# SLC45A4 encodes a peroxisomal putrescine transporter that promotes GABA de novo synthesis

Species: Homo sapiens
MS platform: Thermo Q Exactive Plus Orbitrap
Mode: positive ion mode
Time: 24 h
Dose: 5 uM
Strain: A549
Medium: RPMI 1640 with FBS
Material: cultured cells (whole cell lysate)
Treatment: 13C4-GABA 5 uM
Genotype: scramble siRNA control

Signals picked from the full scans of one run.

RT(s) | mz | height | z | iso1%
534 | 361.047 | 3.7e4 | - | -
534 | 291.064 | 3.6e4 | - | -
534 | 347.078 | 3.5e4 | - | -
534 | 316.037 | 3.2e4 | - | -
534 | 646.179 | 3.2e4 | - | -
534 | 184.133 | 3.1e4 | - | -
534 | 136.078 | 2.7e5 | - | -
534 | 339.133 | 2.0e5 | - | -
534 | 289.048 | 2.0e5 | - | -
534 | 277.048 | 1.3e5 | - | -
534 | 630.185 | 1.2e5 | - | -
534 | 361.058 | 1.2e5 | - | -
534 | 233.059 | 1.1e5 | - | -
534 | 162.008 | 1.0e5 | - | -
534 | 276.064 | 1.0e5 | - | -
534 | 211.012 | 9.7e4 | - | -
534 | 183.061 | 9.6e4 | - | -
534 | 356.075 | 9.2e4 | - | -
534 | 304.059 | 8.6e4 | - | -
534 | 351.132 | 7.7e4 | - | -
534 | 92.071 | 7.6e4 | - | -
534 | 982.183 | 6.6e4 | - | -
534 | 300.062 | 6.5e4 | - | -
534 | 355.090 | 6.2e4 | - | -
534 | 162.022 | 6.0e4 | - | -
534 | 274.048 | 5.9e4 | - | -
534 | 261.053 | 5.7e4 | - | -
534 | 499.579 | 5.6e4 | - | -
534 | 176.103 | 5.6e4 | - | -
534 | 258.054 | 5.2e4 | - | -
534 | 348.978 | 3.7e4 | - | -
534 | 115.075 | 3.5e4 | - | -
534 | 228.159 | 3.2e4 | - | -
534 | 182.009 | 3.1e4 | - | -
534 | 364.010 | 3.1e4 | - | -
535 | 179.048 | 2.2e5 | - | -
535 | 332.031 | 9.6e4 | - | -
535 | 239.665 | 8.2e4 | - | -
535 | 260.070 | 7.7e4 | - | -
535 | 76.022 | 6.9e4 | - | -
535 | 960.203 | 6.2e4 | 1 | 45
535 | 233.914 | 5.6e4 | - | -
535 | 369.004 | 5.0e4 | - | -
535 | 245.059 | 4.6e4 | - | -
535 | 320.138 | 4.0e4 | - | -
535 | 208.990 | 3.9e4 | - | -
535 | 297.062 | 3.6e4 | - | -
535 | 167.169 | 7.8e4 | - | -
535 | 652.167 | 7.8e4 | - | -
535 | 129.066 | 6.5e4 | - | -
535 | 280.175 | 6.2e4 | - | -
535 | 352.042 | 4.3e4 | - | -
535 | 350.216 | 4.0e4 | - | -
535 | 391.083 | 3.6e4 | - | -
535 | 103.956 | 3.5e4 | - | -
535 | 402.210 | 3.4e4 | - | -
535 | 681.119 | 3.2e4 | - | -
535 | 675.103 | 1.8e5 | - | -
535 | 322.070 | 1.5e5 | - | -
535 | 387.064 | 1.4e5 | - | -
535 | 114.128 | 1.1e5 | - | -
535 | 293.090 | 9.0e4 | - | -
535 | 336.132 | 6.3e4 | - | -
535 | 148.096 | 5.6e4 | - | -
535 | 352.127 | 5.2e4 | - | -
535 | 296.242 | 4.3e4 | - | -
535 | 327.063 | 4.1e4 | - | -
535 | 168.656 | 3.7e4 | - | -
535 | 274.103 | 3.3e4 | - | -
535 | 618.174 | 3.2e4 | - | -
535 | 421.069 | 3.1e4 | - | -
535 | 140.107 | 3.1e4 | - | -
536 | 313.058 | 5.7e4 | - | -
536 | 89.079 | 5.6e4 | - | -
536 | 164.007 | 5.5e4 | - | -
536 | 112.095 | 3.6e4 | - | -
536 | 286.049 | 3.3e4 | - | -
536 | 199.039 | 2.6e5 | - | -
536 | 218.033 | 2.6e5 | - | -
536 | 247.166 | 1.7e5 | - | -
536 | 158.996 | 1.4e5 | - | -
536 | 340.080 | 1.1e5 | - | -
536 | 87.092 | 8.5e4 | - | -
536 | 311.098 | 6.0e4 | - | -
536 | 215.157 | 4.3e4 | - | -
536 | 199.169 | 4.0e4 | - | -
536 | 338.341 | 3.1e4 | - | -
536 | 386.277 | 1.6e5 | - | -
536 | 390.081 | 1.4e5 | - | -
536 | 139.123 | 1.2e5 | - | -
536 | 259.038 | 8.7e4 | - | -
536 | 361.078 | 7.1e4 | - | -
536 | 444.004 | 6.6e4 | - | -
536 | 151.011 | 5.7e4 | - | -
536 | 668.132 | 5.2e4 | - | -
536 | 691.066 | 4.6e4 | - | -
536 | 273.253 | 3.5e4 | - | -
536 | 112.979 | 3.5e4 | - | -
537 | 659.139 | 1.3e5 | - | -
537 | 154.645 | 6.3e4 | - | -
537 | 613.158 | 3.2e4 | - | -
537 | 479.326 | 3.2e4 | - | -
537 | 409.046 | 1.3e5 | 1 | 27
537 | 485.032 | 3.3e4 | - | -
538 | 133.133 | 7.4e4 | - | -
538 | 385.272 | 6.4e4 | - | -
538 | 450.292 | 3.2e4 | - | -
539 | 390.227 | 1.6e5 | - | -
539 | 407.207 | 1.4e5 | - | -
539 | 428.040 | 7.2e4 | - | -
539 | 681.120 | 3.4e4 | - | -
539 | 368.019 | 1.8e5 | - | -
539 | 202.994 | 3.4e4 | - | -
539 | 273.167 | 3.2e4 | - | -
539 | 479.075 | 3.1e4 | - | -
540 | 86.097 | 7.0e4 | - | -
540 | 406.202 | 5.2e4 | - | -
540 | 167.055 | 3.3e4 | - | -
540 | 478.323 | 1.2e5 | - | -
540 | 464.307 | 8.7e4 | - | -
540 | 195.624 | 1.5e5 | - | -
540 | 434.045 | 3.2e4 | - | -
541 | 223.058 | 4.8e4 | - | -
542 | 374.036 | 1.2e5 | - | -
542 | 88.040 | 4.3e4 | - | -
543 | 257.099 | 3.1e4 | - | -
544 | 450.022 | 1.5e5 | - | -
544 | 526.008 | 5.8e4 | - | -
544 | 532.026 | 3.4e4 | - | -
544 | 107.120 | 3.2e4 | - | -
546 | 154.005 | 5.7e4 | - | -
548 | 178.008 | 4.4e4 | - | -
548 | 117.114 | 3.1e4 | - | -
549 | 253.994 | 5.0e4 | - | -
549 | 142.035 | 9.9e4 | - | -
550 | 260.044 | 9.7e4 | - | -
551 | 297.007 | 5.0e4 | - | -
552 | 204.016 | 5.8e4 | - | -
552 | 280.953 | 4.7e4 | - | -
553 | 242.052 | 1.0e5 | - | -
553 | 173.078 | 3.3e4 | - | -
554 | 379.993 | 8.9e4 | - | -
554 | 223.008 | 7.7e4 | - | -
554 | 480.979 | 3.5e4 | - | -
554 | 143.995 | 7.9e4 | - | -
554 | 496.956 | 7.0e4 | - | -
554 | 183.024 | 6.7e4 | - | -
554 | 255.980 | 8.2e4 | - | -
555 | 297.991 | 1.7e5 | - | -
555 | 182.026 | 7.0e4 | - | -
555 | 116.986 | 4.2e4 | - | -
555 | 198.989 | 1.5e5 | - | -
555 | 322.989 | 7.2e4 | - | -
555 | 177.007 | 7.1e4 | - | -
555 | 340.996 | 5.5e4 | - | -
555 | 364.016 | 4.2e4 | - | -
555 | 256.964 | 3.5e4 | - | -
555 | 159.016 | 3.9e4 | - | -
556 | 299.970 | 8.1e4 | - | -
556 | 213.970 | 3.2e4 | - | -
556 | 185.021 | 2.0e5 | - | -
556 | 420.970 | 2.0e5 | 1 | 13
556 | 201.026 | 1.7e5 | - | -
556 | 219.017 | 3.8e4 | - | -
556 | 296.957 | 3.7e4 | - | -
557 | 239.018 | 4.5e4 | - | -
557 | 206.027 | 1.4e5 | - | -
557 | 404.993 | 6.7e4 | - | -
557 | 502.973 | 6.7e4 | - | -
557 | 281.029 | 4.7e4 | - | -
558 | 247.004 | 1.6e5 | - | -
559 | 378.960 | 4.5e4 | - | -
559 | 240.999 | 4.3e4 | - | -
559 | 237.978 | 3.4e4 | - | -
560 | 170.165 | 1.1e5 | - | -
560 | 279.920 | 5.7e4 | - | -
560 | 181.981 | 3.7e4 | - | -
560 | 426.987 | 8.8e4 | - | -
560 | 278.955 | 6.3e4 | - | -
562 | 344.984 | 1.9e5 | - | -
562 | 141.066 | 3.2e4 | - | -
564 | 219.097 | 4.2e4 | - | -
565 | 320.896 | 4.9e4 | - | -
566 | 282.932 | 3.9e4 | - | -
570 | 245.113 | 9.4e4 | - | -
570 | 322.909 | 8.9e4 | - | -
571 | 260.001 | 7.5e4 | - | -
572 | 218.974 | 9.8e4 | - | -
572 | 164.920 | 2.2e5 | - | -
572 | 259.951 | 1.2e5 | - | -
572 | 281.933 | 8.3e4 | - | -
573 | 240.906 | 5.3e4 | - | -
573 | 246.923 | 5.1e4 | - | -
574 | 129.102 | 2.2e5 | - | -
574 | 183.965 | 3.1e4 | - | -
575 | 306.851 | 5.2e4 | - | -
576 | 262.888 | 1.4e5 | - | -
576 | 274.959 | 6.9e4 | - | -
577 | 284.870 | 1.1e5 | - | -
577 | 231.097 | 3.6e4 | - | -
